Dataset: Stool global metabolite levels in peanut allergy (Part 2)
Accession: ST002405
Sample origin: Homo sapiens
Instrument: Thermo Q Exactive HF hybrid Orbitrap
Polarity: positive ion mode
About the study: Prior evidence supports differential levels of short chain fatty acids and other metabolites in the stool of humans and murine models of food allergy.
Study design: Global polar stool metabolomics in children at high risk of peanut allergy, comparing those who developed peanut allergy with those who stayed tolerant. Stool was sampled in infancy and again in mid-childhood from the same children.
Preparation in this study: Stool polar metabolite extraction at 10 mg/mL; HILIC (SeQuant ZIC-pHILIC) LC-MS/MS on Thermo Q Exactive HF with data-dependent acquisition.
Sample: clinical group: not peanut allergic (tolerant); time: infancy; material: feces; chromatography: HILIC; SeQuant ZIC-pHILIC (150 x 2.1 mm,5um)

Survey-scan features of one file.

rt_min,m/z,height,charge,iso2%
9.91,116.0479,5.2e5,-,-
9.91,161.0928,4.6e5,-,-
9.91,88.0764,3.9e5,-,-
9.91,244.0807,3.2e5,-,-
9.91,119.0902,2.9e5,-,-
9.91,146.1494,2.8e5,-,-
9.91,160.0612,2.5e5,-,-
9.91,163.1102,2.2e5,-,-
9.91,150.0589,2.2e5,-,-
9.91,117.0684,2.1e5,-,-
9.91,260.1983,1.9e5,-,-
9.91,141.0663,1.6e5,-,-
9.91,344.0895,1.4e5,-,-
9.91,102.0919,1.1e5,-,-
9.91,139.0506,9.7e4,-,-
9.91,162.1573,9.6e4,-,-
9.91,87.0446,9.4e4,-,-
9.91,223.1018,9.1e4,-,-
9.91,105.0429,8.6e4,-,-
9.94,146.0865,3.1e5,-,-
9.94,166.0866,2.6e5,-,-
9.94,152.1287,2.0e5,-,-
9.94,178.1079,1.7e5,-,-
9.94,220.1169,1.5e5,-,-
9.94,116.0925,1.5e5,-,-
9.94,192.1092,1.4e5,-,-
9.94,246.1437,1.4e5,-,-
9.94,271.0936,1.3e5,-,-
9.94,198.0964,1.2e5,-,-
9.94,288.1206,1.0e5,-,-
9.94,246.1463,9.4e4,-,-
9.94,134.1180,9.4e4,-,-
9.94,338.3412,8.8e4,-,-
9.96,150.0766,4.7e5,1,-
9.96,233.0640,4.7e5,-,-
9.96,148.0430,4.5e5,-,-
9.96,276.1453,4.2e5,1,-
9.96,276.1429,4.1e5,1,-
9.96,233.0623,3.7e5,-,-
9.96,268.0915,3.0e5,1,-
9.96,260.0945,2.8e5,1,-
9.96,318.1463,2.7e5,-,-
9.96,215.0520,2.5e5,-,-
9.96,271.0909,1.3e5,-,-
9.96,127.0502,1.2e5,-,-
9.96,192.0864,9.9e4,-,-
9.98,162.0752,6.2e5,1,-
9.98,268.0940,3.0e5,1,-
9.98,220.1189,2.1e5,-,-
9.98,438.1554,1.2e5,-,-
9.98,127.0510,1.0e5,-,-
9.98,87.0449,1.0e5,-,-
10.00,203.0532,3.8e5,-,-
10.00,146.9808,1.9e5,-,-
10.00,294.1198,1.8e5,-,-
10.00,112.0762,1.5e5,-,-
10.00,158.0817,1.2e5,-,-
10.02,180.0870,2.7e5,-,-
10.02,244.0780,1.8e5,-,-
10.02,183.0852,1.2e5,-,-
10.02,147.1150,1.1e5,-,-
10.04,274.1885,3.5e5,1,-
10.04,232.1476,2.6e5,-,-
10.04,234.0780,2.2e5,-,-
10.04,294.1167,1.4e5,1,-
10.04,198.0978,1.4e5,-,-
10.04,347.0967,1.1e5,-,-
10.04,164.0674,1.1e5,-,-
10.04,163.0605,8.7e4,-,-
10.06,172.0675,6.3e5,-,-
10.06,188.0356,5.4e5,-,-
10.06,297.1044,3.4e5,-,-
10.06,276.1258,3.0e5,1,-
10.06,297.1069,2.9e5,-,-
10.06,318.1433,2.9e5,-,-
10.06,176.1052,2.5e5,-,-
10.06,112.0763,1.8e5,-,-
10.06,132.0661,1.7e5,-,-
10.06,169.0975,1.6e5,-,-
10.06,130.1592,1.2e5,-,-
10.06,164.0669,1.2e5,-,-
10.06,169.0359,1.2e5,-,-
10.06,123.0408,9.7e4,-,-
10.06,360.1599,9.1e4,-,-
10.09,129.0665,2.2e5,-,-
10.09,169.0976,1.5e5,-,-
10.09,719.3069,1.4e5,1,-
10.09,263.1305,1.2e5,-,-
10.09,128.0713,8.9e4,-,-
10.09,134.1181,8.9e4,-,-
10.11,146.0819,6.0e5,-,-
10.11,283.1215,3.2e5,-,-
10.11,190.1193,3.0e5,-,-
10.11,175.1499,2.4e5,-,-
10.11,214.0830,2.3e5,-,-
10.11,90.0920,1.4e5,-,-
10.11,234.1077,1.1e5,-,-
10.13,274.1860,2.8e5,1,-
10.13,246.1095,2.7e5,-,-
10.13,163.1330,2.4e5,-,-
